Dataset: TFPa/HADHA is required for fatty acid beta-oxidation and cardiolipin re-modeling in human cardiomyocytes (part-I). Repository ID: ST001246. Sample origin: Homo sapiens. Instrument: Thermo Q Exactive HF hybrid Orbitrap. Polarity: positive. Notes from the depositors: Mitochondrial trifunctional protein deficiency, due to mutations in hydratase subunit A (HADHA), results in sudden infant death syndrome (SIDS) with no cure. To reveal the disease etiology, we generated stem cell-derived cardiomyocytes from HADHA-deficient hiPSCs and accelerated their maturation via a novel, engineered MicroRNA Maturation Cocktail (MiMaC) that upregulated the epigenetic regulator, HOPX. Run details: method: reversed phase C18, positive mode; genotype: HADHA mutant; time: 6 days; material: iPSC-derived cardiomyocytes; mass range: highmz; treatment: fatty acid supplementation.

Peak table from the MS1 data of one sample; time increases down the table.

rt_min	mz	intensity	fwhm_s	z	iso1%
4.60	1509.5824	9.8e4	5	-	-
4.60	1519.5741	9.5e4	2	2	187
4.60	1515.5920	8.7e4	2	-	-
4.60	1543.0701	7.6e4	2	1	128
4.60	1567.1094	7.2e4	2	-	-
4.60	1849.8784	7.0e4	2	1	181
4.60	1903.3460	6.5e4	2	-	-
4.60	1899.8588	6.4e4	6	-	-
4.61	1804.3998	2.9e5	3	2	142
4.61	1533.1082	2.2e5	2	-	-
4.61	1484.5920	1.9e5	4	-	-
4.61	1489.5889	1.9e5	2	-	-
4.61	1478.5896	1.8e5	2	-	-
4.61	1855.8668	1.7e5	3	2	115
4.61	1843.8769	1.5e5	3	-	-
4.61	1831.8843	1.5e5	5	2	154
4.61	1851.3674	1.4e5	4	2	155
4.61	1831.3895	1.3e5	3	1	168
4.61	1694.9603	1.3e5	2	-	-
4.61	1421.1041	1.3e5	2	-	-
4.61	1857.8700	1.1e5	2	-	-
4.61	1447.5958	1.1e5	4	-	-
4.61	1589.1463	8.4e4	5	-	-
4.61	1787.8977	7.4e4	3	-	-
4.61	1587.0822	7.3e4	2	-	-
4.61	1960.7987	6.1e4	2	-	-
4.62	1815.3933	3.1e5	2	2	164
4.62	1768.4146	2.9e5	3	2	341
4.62	1472.5970	2.3e5	4	2	120
4.62	1441.6049	2.2e5	3	-	-
4.62	1819.8890	1.7e5	5	1	91
4.62	1663.3168	1.7e5	2	-	-
4.62	1823.3814	1.6e5	4	2	142
4.62	1813.8890	1.5e5	3	1	71
4.62	1835.3787	1.5e5	3	1	101
4.62	1820.3832	1.5e5	4	-	-
4.62	1451.5990	1.5e5	2	2	133
4.62	1450.1171	1.4e5	3	-	-
4.62	1662.9799	1.4e5	3	-	-
4.62	1797.8961	1.4e5	3	1	82
4.62	1461.5982	1.4e5	4	-	-
4.62	1491.5984	1.3e5	3	2	151
4.62	1858.3788	1.2e5	4	-	-
4.62	1914.8346	1.1e5	4	-	-
4.63	1407.3090	3.4e5	3	-	-
4.63	1406.9821	2.8e5	3	1	57
4.63	1462.6077	2.6e5	4	-	-
4.63	1811.3874	2.3e5	3	1	57
4.63	1425.1134	2.3e5	3	2	169
4.63	1897.8298	2.2e5	4	-	-
4.63	1794.9024	2.0e5	3	-	-
4.63	1795.4046	2.0e5	3	2	185
4.63	1662.6473	1.8e5	2	-	-
4.63	1896.8527	1.7e5	4	-	-
4.63	1839.8748	1.5e5	4	2	115
4.63	1407.4081	1.5e5	3	-	-
4.63	1792.8987	1.2e5	4	2	158
4.63	1916.8347	1.1e5	2	-	-
4.63	1777.4030	3.0e5	3	-	-
4.63	1757.4229	2.5e5	2	2	228
4.63	1496.1036	1.9e5	5	-	-
4.63	1897.5011	1.4e5	3	-	-
4.63	1802.8913	1.2e5	4	1	133
4.63	1965.8138	1.0e5	4	-	-
4.64	1497.1301	3.2e5	4	1	71
4.64	1835.8845	2.0e5	3	1	100
4.64	1591.1330	2.0e5	5	-	-
4.64	1882.8888	1.8e5	2	-	-
4.64	1821.3768	1.5e5	3	2	112
4.64	1819.3897	1.3e5	4	-	-
4.64	1957.8173	1.2e5	4	-	-
4.64	1847.3877	1.1e5	2	2	129
4.64	1898.8594	1.1e5	2	-	-
4.64	1976.8083	1.1e5	4	1	67
4.64	1887.8680	9.0e4	6	1	97
4.65	1518.5954	3.1e5	4	2	121
4.65	1612.1129	2.1e5	6	1	97
4.65	1485.5936	1.9e5	2	1	129
4.65	1508.6080	1.8e5	2	-	-
4.65	1871.8922	1.8e5	3	1	68
4.65	1822.8889	1.8e5	5	-	-
4.65	1469.5971	1.7e5	4	2	229
4.65	1858.8945	1.6e5	3	2	122
4.65	1482.6034	1.6e5	3	1	87
4.65	1467.6073	1.5e5	4	1	138
4.65	1869.3731	1.5e5	4	2	158
4.65	1493.5933	1.5e5	3	2	166
4.65	1917.8446	1.5e5	4	-	-
4.65	1531.6052	1.5e5	4	-	-
4.65	1499.0844	1.4e5	3	2	106
4.65	1501.5795	1.3e5	6	-	-
4.65	1895.8659	1.3e5	2	-	-
4.65	1811.8908	1.2e5	4	-	-
4.65	1866.3683	1.2e5	4	-	-
4.65	1479.5875	1.1e5	4	-	-
4.65	1875.8742	1.0e5	5	-	-
4.66	1537.0846	3.6e5	2	-	-
4.66	1558.0707	2.3e5	2	1	97
4.66	1542.0599	2.2e5	4	-	-
4.66	1602.0702	2.1e5	5	1	86
4.66	1561.0869	1.9e5	4	-	-
4.66	1526.1018	1.9e5	3	1	105
4.66	1547.5799	1.8e5	2	2	134
4.66	1547.1023	1.8e5	6	-	-
4.66	1544.0545	1.8e5	2	-	-
4.66	1634.1041	1.5e5	3	-	-
4.66	1541.0611	1.5e5	3	-	-
4.66	1496.5922	1.4e5	4	-	-
4.66	1544.5825	1.4e5	2	2	150
4.66	1900.8587	1.4e5	5	1	52
4.66	1575.0582	1.4e5	4	-	-
4.66	1561.5833	1.3e5	2	-	-
4.66	1636.0974	1.3e5	5	-	-
4.66	1525.5771	1.3e5	2	-	-
4.66	1504.0863	1.2e5	3	-	-
4.66	1648.0544	1.2e5	3	-	-
4.66	1517.1078	1.1e5	2	-	-
4.66	1866.8726	1.1e5	5	-	-
4.66	1845.8800	1.1e5	4	1	85
4.66	1885.8807	1.1e5	2	-	-
4.66	1510.5851	1.1e5	2	-	-
4.66	1938.8592	9.1e4	2	-	-
4.66	1930.8571	9.0e4	2	-	-
4.66	1551.5805	8.8e4	3	-	-
4.66	1516.5798	8.7e4	5	1	135
4.66	1881.8649	8.3e4	3	-	-
4.66	1555.0845	8.2e4	4	-	-
4.66	1512.5767	8.0e4	2	1	117
4.66	1912.8697	7.8e4	2	-	-
4.66	1928.8515	7.0e4	2	-	-
4.66	1574.0653	6.7e4	3	-	-
4.67	1577.0585	1.3e5	6	-	-
4.67	1579.0750	9.1e4	4	1	68
4.67	1603.5575	4.4e4	4	-	-
4.67	1949.8426	4.0e4	2	-	-
4.67	1661.0601	9.0e4	2	-	-
4.67	1669.0172	6.1e4	4	-	-
4.67	1588.5651	5.3e4	4	-	-
4.68	1614.0239	5.7e4	3	-	-
4.68	1598.0492	4.6e4	5	-	-
4.68	1579.5618	4.2e4	2	-	-
4.69	1431.0860	3.0e5	2	1	97
4.69	1611.0329	1.2e5	1	-	-
4.69	1592.0496	1.0e5	3	-	-
4.69	1655.0299	5.1e4	2	-	-
4.69	1681.0458	4.6e4	4	-	-
4.69	1683.0690	4.4e4	7	-	-
4.69	1610.5595	4.2e4	2	-	-
4.69	1658.0492	3.9e4	3	-	-
4.69	1551.5587	3.6e4	2	-	-
4.69	1645.5374	3.5e4	2	2	151
4.69	1295.7825	1.2e5	4	1	82
4.69	1585.1061	1.0e5	2	-	-
4.69	1525.0419	8.6e4	2	1	87
4.69	1515.0216	7.9e4	1	-	-
4.69	1607.0332	4.5e4	3	-	-
4.69	1559.5778	3.7e4	2	-	-
4.69	1592.5550	3.7e4	4	1	84
4.69	1967.8308	3.7e4	1	-	-
4.69	1947.8542	3.3e4	2	-	-
4.69	1236.7795	3.2e4	1	-	-
4.69	1562.1187	3.7e5	4	1	94
4.69	1534.0818	3.5e5	7	1	97
4.69	1510.0739	2.2e5	2	1	96
4.69	1588.1360	2.1e5	2	1	87
4.69	1493.0336	2.0e5	2	1	43
4.69	1551.0567	1.2e5	4	1	107
4.69	1503.0584	1.1e5	3	1	85
4.69	1589.0310	1.1e5	3	1	95
4.69	1687.0789	1.1e5	3	1	101
4.69	1674.0725	8.5e4	1	-	-
4.69	1695.0288	7.8e4	3	-	-
4.69	1519.0747	7.4e4	3	-	-
4.69	1638.5693	5.5e4	3	1	74
4.69	1601.5649	4.4e4	4	1	102
4.69	1589.5565	4.2e4	3	-	-
4.69	1964.8477	4.1e4	3	1	87
4.69	1636.5673	3.9e4	4	-	-
4.69	1574.5629	3.9e4	3	-	-
4.69	1630.0768	3.7e4	8	-	-
4.69	1623.5652	3.6e4	3	1	112
4.69	1569.5511	3.5e4	2	-	-
4.69	1643.5428	3.4e4	3	-	-
4.70	1572.1168	8.6e4	3	1	63
4.70	1534.5805	5.1e4	5	-	-
4.70	1585.5692	4.4e4	4	1	109
4.70	1615.5545	4.0e4	3	1	76
4.70	1665.0953	1.6e5	3	1	80
4.70	1529.0750	1.4e5	3	1	80
4.70	1273.8013	1.2e5	2	1	73
4.70	1536.5673	7.4e4	2	-	-
4.70	1656.0430	7.1e4	2	-	-
4.70	1626.5681	7.0e4	2	1	40
4.70	1716.1056	5.9e4	2	1	71
4.70	1713.0842	5.4e4	2	-	-
4.70	1565.5569	5.0e4	2	-	-
4.70	1576.5574	4.9e4	2	-	-
4.70	1706.0513	4.6e4	5	-	-
4.70	1558.1323	4.5e4	2	-	-
4.70	1233.7927	4.5e4	2	1	108
4.70	1979.8454	4.4e4	3	1	100
4.70	1581.5637	4.1e4	3	-	-
4.70	1972.8615	4.0e4	2	-	-
4.70	1592.1427	4.0e4	2	-	-
4.70	1473.5747	4.0e4	1	-	-
4.70	1664.5564	3.8e4	4	-	-
4.70	1984.8393	3.8e4	4	-	-
4.70	1211.7748	3.6e4	2	2	119
4.70	1686.0178	3.6e4	4	-	-
4.70	1970.8467	3.5e4	3	-	-
4.70	1997.8448	3.4e4	3	-	-
4.70	1630.5461	3.1e4	1	2	304
4.71	1644.1170	1.8e5	2	1	42
4.71	1546.1093	1.3e5	3	-	-
4.71	1548.0968	1.3e5	3	-	-
4.71	1653.0846	1.1e5	3	1	58
4.71	1446.0585	9.6e4	2	1	88
4.71	1663.0854	9.6e4	3	1	95
4.71	1620.1060	9.6e4	2	-	-
4.71	1669.1229	8.9e4	2	1	70
4.71	1632.0562	8.5e4	5	1	78
4.71	1518.0642	8.4e4	2	-	-
4.71	1413.1640	7.2e4	1	-	-
4.71	1612.5555	6.6e4	2	1	69
4.71	1550.0874	6.4e4	2	-	-
4.71	1637.5686	5.9e4	2	-	-
4.71	1645.0012	5.5e4	3	-	-
4.71	1680.0416	5.4e4	3	-	-
4.71	1477.1097	4.9e4	1	-	-
4.71	1444.0817	4.9e4	1	-	-
4.71	1655.0600	4.8e4	3	-	-
4.71	1641.5477	4.6e4	3	-	-
4.71	1738.0827	4.4e4	2	1	82
4.71	1990.8372	4.2e4	2	-	-
4.71	1667.5498	3.8e4	5	-	-
4.71	1652.5498	3.5e4	5	1	88
4.71	1284.2931	3.3e4	2	2	168
4.71	1715.5381	3.2e4	4	-	-
4.72	1587.0396	2.7e5	2	1	76
4.72	1565.0504	2.7e5	3	1	86
4.72	1800.1371	1.1e5	3	1	98
4.72	1791.1469	9.0e4	2	1	131
4.72	1661.0874	7.0e4	2	-	-
4.72	1599.0659	5.5e4	3	-	-
4.72	1684.0795	5.3e4	3	1	88
4.72	1822.1135	4.7e4	2	-	-
4.72	1842.0690	4.5e4	3	-	-
4.72	1581.0182	4.4e4	3	1	118
4.72	1703.0638	4.3e4	2	1	117
4.72	1599.5562	4.0e4	3	-	-
4.72	1680.5447	3.9e4	4	-	-
4.72	1678.5491	3.8e4	4	-	-
4.72	1417.8408	3.8e4	3	-	-
4.72	1976.8438	3.7e4	4	1	101
4.72	1428.0407	3.6e4	2	-	-
4.72	1689.5452	3.6e4	4	-	-
4.72	1289.7752	3.2e4	4	-	-
4.72	1256.7769	3.2e4	3	-	-
4.72	1819.0887	8.7e4	3	1	72
4.72	1259.2896	4.8e4	2	2	118
4.72	1689.0292	4.5e4	3	1	73
4.73	1484.1228	5.7e4	2	-	-
4.73	1706.0654	4.4e4	3	-	-
4.73	1781.0523	3.3e4	1	-	-
4.74	1763.0550	3.6e4	2	-	-
4.74	1710.0881	3.4e4	6	-	-
4.74	1768.0701	2.6e5	4	-	-
4.74	1770.0821	1.3e5	4	1	53
4.74	1661.1072	8.1e4	2	-	-
4.74	1729.0207	5.1e4	3	-	-
4.74	1695.5526	4.3e4	2	-	-
4.74	1779.0549	4.0e4	2	-	-
4.74	1703.5401	3.8e4	3	-	-
4.74	1728.5521	3.4e4	2	-	-
4.74	1784.0273	3.4e4	3	-	-
4.75	1790.0574	1.4e5	4	1	75
4.75	1638.1065	1.4e5	2	1	73
4.75	1661.0875	9.2e4	4	-	-
4.75	1439.8235	7.7e4	3	1	99
4.75	1647.0696	6.5e4	2	1	149
4.75	1605.0774	4.8e4	6	-	-
4.75	1584.0516	4.7e4	3	1	82
4.75	1667.0257	4.5e4	1	1	85
4.75	1310.7792	4.5e4	2	2	112
4.75	1705.0543	4.4e4	5	-	-
4.75	1744.5470	4.3e4	2	-	-
4.75	1768.5635	4.0e4	3	-	-
4.75	1418.8436	4.0e4	3	-	-
4.75	1765.5409	3.8e4	3	2	162
4.75	1753.5494	3.7e4	3	2	129
4.75	1700.5542	3.3e4	2	-	-
4.75	1646.0478	3.3e4	1	-	-
4.75	1730.5503	3.1e4	2	2	130
4.75	1718.0552	2.8e5	2	1	70
4.75	1672.0825	2.7e5	2	-	-
4.75	1695.0658	2.5e5	2	-	-
4.75	1769.0765	2.0e5	4	-	-
4.75	1623.0686	1.8e5	2	1	101
4.75	1717.0485	1.6e5	2	-	-
4.75	1740.0381	1.5e5	3	-	-
4.75	1573.0488	1.0e5	2	1	87
4.75	1741.0171	1.0e5	2	1	58
4.75	1767.0610	9.9e4	4	-	-
4.75	1559.0476	9.2e4	2	1	83
4.75	1739.0337	8.9e4	2	-	-
4.75	1498.0674	8.9e4	1	1	89
4.75	1671.0558	7.0e4	2	-	-
4.75	1324.7963	5.9e4	3	1	44
4.75	1600.0644	5.6e4	4	-	-
4.75	1762.0468	5.5e4	4	-	-
4.75	1682.0710	5.5e4	5	-	-
4.75	1707.0634	5.1e4	5	-	-
4.75	1563.1030	4.7e4	2	-	-
4.75	1205.7468	4.6e4	2	1	59
4.75	1711.0136	4.5e4	2	1	116
4.75	1299.2826	4.4e4	2	2	107
4.75	1713.0518	4.3e4	1	-	-
4.75	1735.0051	4.3e4	3	1	88
4.75	1777.0119	4.2e4	2	-	-
4.75	1325.2955	4.2e4	3	-	-
4.75	1716.5428	4.2e4	2	1	98
4.75	1738.0168	4.2e4	3	-	-
4.75	1693.0116	4.1e4	2	-	-
4.75	1764.0440	4.0e4	3	1	132
4.75	1242.7957	3.9e4	2	1	74
4.75	1597.0491	3.8e4	2	-	-
4.75	1526.0295	3.8e4	2	-	-
4.75	1285.7807	3.8e4	1	2	94
4.75	1622.0502	3.7e4	2	-	-
4.75	1674.2900	3.7e4	1	-	-
4.75	1811.0124	3.7e4	2	-	-
4.75	1693.5450	3.6e4	3	2	200
4.75	1696.5483	3.6e4	4	1	77
4.75	1752.0000	3.5e4	1	1	119
4.75	1227.8111	3.4e4	3	-	-
4.75	1787.0413	3.3e4	2	-	-
4.75	1798.9885	3.2e4	2	1	88
4.75	1289.2825	3.2e4	2	-	-
4.75	1690.5527	3.1e4	5	-	-
4.75	1730.0540	4.2e4	2	1	97
4.75	1705.5483	3.5e4	2	1	101
4.75	1739.5283	3.4e4	1	1	94
4.75	1749.9989	3.2e4	1	-	-
4.76	1310.2760	3.6e4	2	-	-
4.76	1690.0056	3.1e4	2	-	-
4.76	1700.1069	3.4e5	4	1	68
4.76	1722.0881	9.6e4	3	-	-
4.76	1778.0199	4.3e4	2	-	-
4.76	1607.0483	4.2e4	2	1	80
4.76	1731.5557	4.0e4	2	-	-
4.76	1699.5483	3.4e4	2	-	-
4.76	1780.0498	3.3e4	3	-	-
4.76	1801.0049	3.2e4	3	-	-
4.76	1591.0675	1.6e5	1	1	90
4.76	1613.0646	1.5e5	2	1	73
4.76	1599.0546	4.7e4	3	-	-
4.76	1510.1307	3.6e4	2	-	-
4.76	1701.5511	3.2e4	2	-	-
4.76	1789.0460	5.5e4	3	-	-
4.76	1785.0344	4.3e4	4	1	63
4.77	1745.0823	1.7e5	4	-	-
4.77	1568.0863	1.3e5	2	-	-
4.77	1272.3018	4.6e4	3	1	101
4.77	1756.0471	3.4e4	3	2	113
4.77	1226.8102	3.4e4	3	-	-
4.78	1663.0718	3.0e5	2	1	92
4.78	1569.0930	2.9e5	3	1	67
4.78	1522.1201	2.4e5	3	-	-
4.78	1840.0669	1.8e5	2	1	119
4.78	1486.0769	1.6e5	2	1	89
4.78	1741.1268	1.1e5	3	1	103
4.78	1508.1208	1.1e5	3	1	89
4.78	1297.3028	8.3e4	2	2	117
4.78	1807.5952	8.2e4	2	-	-
4.78	1835.0490	6.8e4	2	-	-
4.78	1816.0693	6.7e4	2	-	-
4.78	1639.0817	6.1e4	3	-	-
4.78	1283.8020	5.7e4	2	-	-
4.78	1827.0428	5.4e4	2	1	122
4.79	1534.1128	3.1e5	2	1	51
4.79	1461.1367	1.2e5	4	1	82
4.79	1812.0696	1.1e5	2	1	122
4.79	1688.1178	1.1e5	2	1	101
4.79	1720.1444	1.1e5	2	-	-
4.79	1659.0779	9.7e4	4	1	92
4.79	1679.1260	6.2e4	2	-	-
4.79	1476.1019	5.8e4	3	-	-
4.79	1598.1269	4.9e4	3	-	-
4.79	1360.7978	4.0e4	2	2	101
4.79	1473.0856	3.6e4	3	-	-
4.79	1556.1000	3.1e4	4	-	-
4.80	1657.0701	6.9e4	5	-	-
4.80	1794.5931	6.6e4	2	-	-
4.80	1558.1183	6.3e4	2	-	-
4.80	1584.1291	1.7e5	3	1	52
4.80	1271.7825	6.8e4	3	1	85
4.82	1548.1357	3.6e5	2	1	105
4.82	1525.1434	2.1e5	3	-	-
4.82	1512.1555	1.8e5	3	-	-
4.82	1485.1372	1.6e5	3	-	-
